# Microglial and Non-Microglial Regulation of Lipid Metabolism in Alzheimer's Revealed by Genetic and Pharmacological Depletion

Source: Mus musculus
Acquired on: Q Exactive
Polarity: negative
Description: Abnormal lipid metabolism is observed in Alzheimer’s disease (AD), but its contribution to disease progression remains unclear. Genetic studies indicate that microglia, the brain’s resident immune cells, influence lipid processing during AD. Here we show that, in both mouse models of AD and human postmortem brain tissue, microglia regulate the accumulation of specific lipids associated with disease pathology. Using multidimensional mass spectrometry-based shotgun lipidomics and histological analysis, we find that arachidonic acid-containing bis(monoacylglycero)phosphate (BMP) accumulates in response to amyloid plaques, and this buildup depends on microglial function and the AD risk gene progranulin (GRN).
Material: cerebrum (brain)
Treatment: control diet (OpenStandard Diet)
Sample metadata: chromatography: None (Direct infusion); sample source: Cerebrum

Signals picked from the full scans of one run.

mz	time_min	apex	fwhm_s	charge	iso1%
781.532	0.04	1.3e4	3	-	-
901.526	0.05	1.9e4	3	-	-
644.385	0.08	1.5e4	4	-	-
834.563	0.08	1.5e4	3	-	-
876.585	0.08	1.4e4	4	-	-
678.462	0.09	2.2e4	5	-	-
678.906	0.09	1.7e4	3	-	-
733.483	0.09	1.5e4	4	-	-
704.302	0.09	1.2e4	3	-	-
665.438	0.12	5.2e4	6	-	-
728.009	0.12	4.0e4	6	-	-
780.528	0.12	2.7e4	5	-	-
564.533	0.12	2.6e4	5	-	-
906.924	0.12	2.3e4	12	-	-
628.909	0.12	2.2e4	5	-	-
645.386	0.12	1.9e4	9	-	-
911.559	0.12	1.9e4	6	-	-
722.450	0.12	1.8e4	8	-	-
846.525	0.12	1.8e4	6	-	-
957.786	0.12	1.5e4	3	-	-
877.624	0.12	1.5e4	6	-	-
905.619	0.13	5.8e4	7	-	-
861.547	0.13	3.4e4	9	-	-
887.608	0.13	3.2e4	6	-	-
784.985	0.13	2.8e4	12	-	-
595.438	0.13	2.4e4	9	-	-
838.539	0.13	2.4e4	5	-	-
722.467	0.13	2.2e4	3	2	77
647.463	0.13	2.2e4	8	-	-
635.448	0.13	2.0e4	5	-	-
803.561	0.13	1.9e4	5	-	-
582.516	0.13	1.8e4	4	-	-
747.495	0.13	1.6e4	6	-	-
746.970	0.14	1.8e4	6	-	-
774.527	0.14	1.5e4	3	-	-
892.641	0.16	2.7e4	5	-	-
563.503	0.16	2.7e4	16	-	-
880.608	0.16	2.6e4	4	-	-
611.502	0.16	2.4e4	5	-	-
843.592	0.16	2.0e4	9	-	-
721.479	0.16	1.9e4	5	-	-
812.578	0.16	1.8e4	15	-	-
830.589	0.16	1.6e4	5	-	-
818.839	0.16	1.6e4	5	-	-
901.425	0.16	1.5e4	5	-	-
907.635	0.17	6.0e4	11	-	-
566.521	0.17	5.4e4	5	-	-
585.486	0.17	5.3e4	9	-	-
584.474	0.17	4.2e4	6	-	-
892.615	0.17	3.8e4	6	-	-
588.505	0.17	3.7e4	11	-	-
586.492	0.17	3.6e4	5	-	-
876.621	0.17	3.4e4	9	-	-
569.540	0.17	3.4e4	10	-	-
861.593	0.17	3.0e4	13	-	-
799.538	0.17	2.8e4	6	-	-
768.528	0.17	2.6e4	4	-	-
712.483	0.17	2.1e4	4	-	-
795.515	0.17	2.1e4	11	-	-
934.941	0.17	1.9e4	7	-	-
870.620	0.17	1.8e4	13	-	-
567.406	0.17	1.7e4	5	-	-
595.564	0.17	1.7e4	5	-	-
569.130	0.17	1.5e4	6	-	-
835.584	0.17	1.5e4	3	-	-
675.484	0.18	1.8e4	9	-	-
819.515	0.18	1.6e4	5	-	-
566.440	0.18	1.5e4	10	-	-
647.364	0.18	1.2e4	3	-	-
608.940	0.19	1.5e4	4	-	-
751.503	0.21	3.0e4	9	-	-
806.931	0.21	2.3e4	6	-	-
597.544	0.21	2.3e4	3	-	-
804.574	0.21	1.9e4	10	-	-
731.549	0.22	1.6e4	5	-	-
760.485	0.23	5.5e4	6	-	-
860.589	0.23	5.4e4	9	-	-
747.977	0.23	5.4e4	6	-	-
773.993	0.23	4.6e4	9	2	58
772.483	0.23	4.5e4	4	2	95
723.476	0.23	4.3e4	6	-	-
727.507	0.23	4.2e4	14	-	-
786.563	0.23	3.9e4	11	-	-
854.495	0.23	3.6e4	4	-	-
759.977	0.23	3.4e4	3	-	-
943.425	0.23	3.0e4	3	-	-
776.557	0.23	2.8e4	8	-	-
602.426	0.23	2.8e4	7	-	-
596.469	0.23	2.7e4	10	-	-
762.999	0.23	2.7e4	4	-	-
758.495	0.23	2.5e4	12	-	-
785.488	0.23	2.2e4	20	-	-
613.408	0.23	2.1e4	6	-	-
813.446	0.23	2.1e4	5	-	-
874.605	0.23	2.1e4	15	-	-
613.503	0.23	2.0e4	12	-	-
779.576	0.23	2.0e4	5	-	-
845.608	0.23	1.8e4	15	-	-
591.461	0.23	1.8e4	12	-	-
759.535	0.23	1.7e4	9	-	-
814.558	0.24	5.6e4	3	1	50
833.551	0.24	4.9e4	3	-	-
842.588	0.24	4.6e4	4	-	-
615.466	0.24	4.3e4	3	-	-
725.993	0.24	4.2e4	9	2	139
634.323	0.24	4.1e4	3	-	-
733.413	0.24	3.7e4	4	1	70
802.558	0.24	3.4e4	12	-	-
700.498	0.24	3.2e4	3	-	-
770.504	0.24	2.9e4	6	-	-
774.526	0.24	2.7e4	4	-	-
722.467	0.24	2.5e4	4	-	-
711.474	0.24	2.5e4	4	-	-
679.358	0.24	2.3e4	3	-	-
838.539	0.24	2.3e4	4	-	-
618.447	0.24	2.3e4	6	-	-
893.618	0.24	2.2e4	10	-	-
611.560	0.24	2.1e4	3	-	-
836.577	0.24	2.1e4	14	-	-
617.355	0.24	2.1e4	7	-	-
936.935	0.24	1.8e4	5	-	-
987.601	0.24	1.8e4	4	-	-
877.624	0.24	1.7e4	4	-	-
746.468	0.27	1.4e4	4	-	-
892.643	0.27	1.3e4	5	-	-
728.510	0.30	2.2e4	4	-	-
830.589	0.30	2.0e4	5	-	-
660.951	0.30	1.5e4	4	-	-
773.491	0.30	4.9e4	4	-	-
724.498	0.30	4.3e4	4	-	-
710.444	0.30	4.2e4	4	-	-
680.955	0.30	4.1e4	4	-	-
597.544	0.30	3.4e4	4	-	-
647.463	0.30	2.8e4	4	-	-
658.937	0.30	2.8e4	4	-	-
728.568	0.30	2.7e4	5	-	-
718.401	0.30	2.7e4	8	-	-
741.940	0.30	1.8e4	4	-	-
815.419	0.30	1.6e4	7	-	-
681.471	0.30	1.6e4	5	-	-
586.349	0.30	1.6e4	4	-	-
759.463	0.31	6.0e4	3	-	-
917.486	0.31	5.8e4	3	-	-
571.289	0.31	5.8e4	4	-	-
859.471	0.31	5.6e4	2	-	-
812.443	0.31	5.5e4	2	-	-
688.480	0.31	5.5e4	3	-	-
644.473	0.31	5.4e4	2	1	34
747.477	0.31	5.3e4	4	2	96
944.540	0.31	5.2e4	2	-	-
760.985	0.31	5.0e4	3	-	-
727.544	0.31	5.0e4	2	-	-
557.309	0.31	4.9e4	3	-	-
717.938	0.31	4.7e4	5	-	-
713.492	0.31	4.7e4	7	-	-
719.397	0.31	4.6e4	3	1	45
758.531	0.31	4.4e4	4	-	-
782.495	0.31	4.4e4	4	-	-
844.605	0.31	4.2e4	4	-	-
721.499	0.31	4.1e4	3	-	-
876.428	0.31	4.1e4	3	-	-
983.810	0.31	4.1e4	3	-	-
719.467	0.31	4.0e4	4	-	-
723.978	0.31	4.0e4	5	-	-
800.541	0.31	3.9e4	3	-	-
734.416	0.31	3.8e4	2	-	-
789.475	0.31	3.8e4	2	-	-
854.495	0.31	3.6e4	3	-	-
613.539	0.31	3.6e4	4	-	-
799.538	0.31	3.2e4	4	-	-
672.505	0.31	3.2e4	4	-	-
564.534	0.31	3.0e4	5	-	-
834.566	0.31	3.0e4	6	-	-
575.465	0.31	3.0e4	5	-	-
710.970	0.31	2.9e4	8	-	-
605.455	0.31	2.8e4	3	-	-
829.461	0.31	2.7e4	5	-	-
826.568	0.31	2.7e4	5	-	-
838.539	0.31	2.7e4	7	-	-
950.920	0.31	2.7e4	3	-	-
613.300	0.31	2.6e4	7	-	-
705.407	0.31	2.5e4	3	-	-
696.466	0.31	2.5e4	4	-	-
567.272	0.31	2.4e4	5	-	-
970.936	0.31	2.4e4	3	-	-
621.450	0.31	2.4e4	3	-	-
603.497	0.31	2.3e4	4	-	-
711.436	0.31	2.3e4	5	-	-
568.325	0.31	2.3e4	15	-	-
758.577	0.31	2.2e4	4	-	-
674.949	0.31	2.1e4	7	-	-
793.499	0.31	2.1e4	8	-	-
585.507	0.31	2.1e4	9	-	-
874.605	0.36	2.0e4	5	-	-
759.977	0.37	3.7e4	4	-	-
773.993	0.37	3.5e4	5	-	-
887.608	0.37	3.2e4	10	-	-
809.551	0.37	3.2e4	3	-	-
685.515	0.37	2.9e4	11	-	-
784.985	0.37	2.7e4	4	-	-
643.497	0.37	2.6e4	16	-	-
710.372	0.37	2.4e4	4	-	-
781.531	0.37	2.2e4	6	-	-
657.484	0.37	1.9e4	5	-	-
729.541	0.37	1.9e4	6	-	-
560.270	0.37	1.9e4	6	-	-
637.445	0.37	1.7e4	6	-	-
579.276	0.37	1.7e4	7	-	-
818.839	0.37	1.5e4	4	-	-
734.469	0.38	2.3e4	16	-	-
606.887	0.38	1.4e4	3	-	-
722.451	0.38	1.3e4	5	-	-
711.474	0.39	2.3e4	4	-	-
750.480	0.39	1.5e4	5	-	-
618.447	0.39	1.4e4	5	-	-
651.405	0.40	1.8e4	5	-	-
877.624	0.40	1.5e4	5	-	-
603.388	0.40	1.2e4	5	-	-
812.578	0.41	1.8e4	2	-	-
569.243	0.44	1.7e4	6	-	-
634.335	0.44	1.5e4	4	-	-
722.511	0.46	5.9e4	5	-	-
773.491	0.46	5.9e4	5	-	-
739.507	0.46	5.7e4	6	-	-
728.376	0.46	5.5e4	5	-	-
864.567	0.46	5.3e4	9	-	-
809.515	0.46	5.2e4	11	-	-
744.552	0.46	5.1e4	5	-	-
710.431	0.46	4.9e4	14	-	-
806.544	0.46	4.8e4	5	-	-
892.616	0.46	4.7e4	4	-	-
842.588	0.46	4.5e4	10	-	-
695.461	0.46	4.5e4	11	-	-
724.498	0.46	4.3e4	5	-	-
805.519	0.46	4.3e4	4	-	-
683.306	0.46	4.3e4	6	-	-
659.548	0.46	4.2e4	5	-	-
678.402	0.46	4.2e4	6	-	-
876.621	0.46	4.1e4	8	-	-
794.567	0.46	4.0e4	4	-	-
742.536	0.46	4.0e4	10	-	-
918.489	0.46	4.0e4	5	-	-
560.474	0.46	4.0e4	5	-	-
754.573	0.46	3.8e4	6	-	-
821.544	0.46	3.7e4	5	-	-
591.182	0.46	3.5e4	4	-	-
710.468	0.46	3.5e4	7	-	-
700.525	0.46	3.4e4	3	-	-
719.467	0.46	3.4e4	7	-	-
739.380	0.46	3.4e4	11	-	-
679.358	0.46	3.3e4	7	-	-
808.569	0.46	3.3e4	5	-	-
720.516	0.46	3.3e4	4	-	-
613.408	0.46	3.2e4	7	-	-
615.375	0.46	3.2e4	3	-	-
972.831	0.46	3.1e4	9	-	-
729.455	0.46	3.1e4	8	-	-
836.576	0.46	3.0e4	10	-	-
862.554	0.46	2.9e4	5	-	-
685.304	0.46	2.9e4	5	-	-
785.551	0.46	2.9e4	6	-	-
787.395	0.46	2.8e4	7	-	-
861.593	0.46	2.6e4	11	-	-
819.516	0.46	2.6e4	5	-	-
599.319	0.46	2.4e4	4	-	-
787.566	0.46	2.4e4	13	-	-
613.269	0.46	2.3e4	4	-	-
993.925	0.46	2.2e4	9	-	-
776.507	0.46	2.2e4	6	-	-
601.360	0.46	2.1e4	5	-	-
846.525	0.46	2.1e4	4	-	-
608.283	0.46	2.1e4	7	-	-
578.273	0.47	4.3e4	6	-	-
830.532	0.47	4.1e4	5	-	-
941.803	0.47	3.8e4	9	1	55
874.605	0.47	2.9e4	4	-	-
732.434	0.47	2.7e4	11	-	-
721.281	0.48	2.2e4	6	-	-
863.607	0.49	3.3e4	8	-	-
746.485	0.49	2.7e4	25	-	-
733.483	0.49	2.6e4	10	-	-
585.377	0.49	2.6e4	8	-	-
876.585	0.49	2.3e4	4	-	-
591.461	0.49	2.1e4	6	-	-
780.528	0.49	1.8e4	7	-	-
727.545	0.50	5.9e4	3	-	-
684.539	0.50	5.9e4	3	-	-
730.546	0.50	5.8e4	8	-	-
997.825	0.50	4.6e4	5	-	-
829.461	0.50	4.2e4	5	-	-
572.429	0.50	4.1e4	5	-	-
807.499	0.50	4.0e4	6	-	-
768.543	0.50	3.9e4	6	-	-
841.499	0.50	3.9e4	12	-	-
727.002	0.50	3.8e4	5	2	109
760.985	0.50	3.5e4	4	-	-
607.471	0.50	3.5e4	3	-	-
718.401	0.50	3.4e4	2	-	-
587.344	0.50	3.3e4	4	-	-
784.936	0.50	3.3e4	6	-	-
583.331	0.50	3.2e4	19	-	-
852.573	0.50	3.0e4	5	-	-
838.539	0.50	3.0e4	3	-	-
774.527	0.50	2.9e4	8	-	-
796.510	0.50	2.8e4	5	-	-
855.499	0.50	2.7e4	12	-	-
765.525	0.50	2.6e4	6	-	-
567.434	0.50	2.6e4	4	-	-
795.515	0.50	2.6e4	12	-	-
759.977	0.50	2.6e4	4	-	-
914.531	0.50	2.5e4	8	-	-
911.558	0.50	2.4e4	9	-	-
599.362	0.50	2.3e4	3	-	-
704.302	0.50	2.3e4	13	-	-
954.839	0.50	2.2e4	6	-	-
830.589	0.50	2.0e4	10	-	-
683.499	0.50	1.9e4	7	-	-
813.446	0.50	1.9e4	5	-	-
606.887	0.51	1.3e4	5	-	-
922.919	0.51	1.8e4	4	-	-
595.914	0.51	1.7e4	4	-	-
672.879	0.51	1.6e4	2	-	-
712.483	0.51	1.6e4	4	-	-
578.912	0.53	2.3e4	4	-	-
730.951	0.53	1.3e4	4	-	-
760.484	0.56	3.8e4	11	-	-
618.447	0.56	3.0e4	10	-	-
568.450	0.56	2.3e4	4	-	-
611.560	0.56	2.2e4	2	-	-
861.892	0.56	2.1e4	3	-	-
710.372	0.56	2.1e4	4	-	-
683.937	0.56	1.6e4	3	-	-
651.405	0.57	2.4e4	2	-	-
674.945	0.57	2.0e4	5	-	-
791.935	0.58	3.2e4	9	-	-
734.970	0.58	2.1e4	5	-	-
633.331	0.59	5.9e4	6	-	-
749.493	0.59	5.5e4	6	-	-
747.477	0.59	5.4e4	6	-	-
730.546	0.59	5.2e4	6	-	-
615.466	0.59	4.0e4	6	-	-
593.407	0.59	3.7e4	6	-	-
701.541	0.59	3.5e4	6	-	-
571.349	0.59	3.2e4	11	-	-
700.498	0.59	3.1e4	18	-	-
617.329	0.59	3.0e4	5	-	-
585.377	0.59	3.0e4	6	-	-
655.309	0.59	2.9e4	5	-	-
983.810	0.59	2.9e4	15	-	-
592.479	0.59	2.9e4	4	-	-
809.612	0.59	2.8e4	6	-	-
733.483	0.59	2.7e4	5	-	-
599.362	0.59	2.7e4	6	-	-
605.455	0.59	2.7e4	2	-	-
639.461	0.59	2.7e4	10	-	-
924.924	0.59	2.6e4	4	-	-
828.896	0.59	2.6e4	3	-	-
901.527	0.59	2.5e4	8	-	-
593.492	0.59	2.5e4	6	-	-
643.497	0.59	2.5e4	6	-	-
627.451	0.59	2.5e4	8	-	-
615.376	0.59	2.2e4	7	-	-
553.209	0.59	1.9e4	5	-	-
662.339	0.59	1.8e4	4	-	-
914.531	0.59	1.8e4	6	-	-
750.498	0.60	5.5e4	5	-	-
950.920	0.60	2.7e4	19	-	-
603.388	0.60	2.2e4	4	-	-
635.448	0.60	2.1e4	7	-	-
735.476	0.61	5.4e4	6	-	-
802.406	0.61	4.1e4	4	-	-
678.402	0.61	3.9e4	15	-	-
584.416	0.61	3.8e4	9	-	-
557.334	0.61	3.6e4	4	-	-
900.923	0.61	3.5e4	6	-	-
575.316	0.61	3.3e4	10	-	-
834.485	0.61	3.3e4	5	-	-
974.552	0.61	3.3e4	13	-	-
586.322	0.61	3.2e4	7	-	-
889.482	0.61	2.8e4	9	-	-
647.463	0.61	2.5e4	6	-	-
617.355	0.61	2.5e4	4	-	-
599.319	0.61	2.5e4	6	-	-
887.607	0.61	2.3e4	7	-	-
582.516	0.61	2.2e4	10	-	-
790.481	0.61	2.1e4	6	-	-
776.506	0.61	2.0e4	6	-	-
657.295	0.61	2.0e4	5	-	-
861.593	0.61	1.8e4	7	-	-
911.889	0.62	3.0e4	13	-	-
970.937	0.62	2.5e4	8	-	-
573.274	0.63	3.0e4	19	-	-
892.615	0.63	2.5e4	13	-	-
759.977	0.63	2.1e4	6	-	-
584.474	0.63	1.5e4	7	-	-
777.562	0.64	2.8e4	6	-	-
606.887	0.64	2.4e4	19	-	-
795.515	0.64	1.9e4	4	-	-
608.940	0.65	3.2e4	3	-	-
812.541	0.67	3.9e4	3	-	-
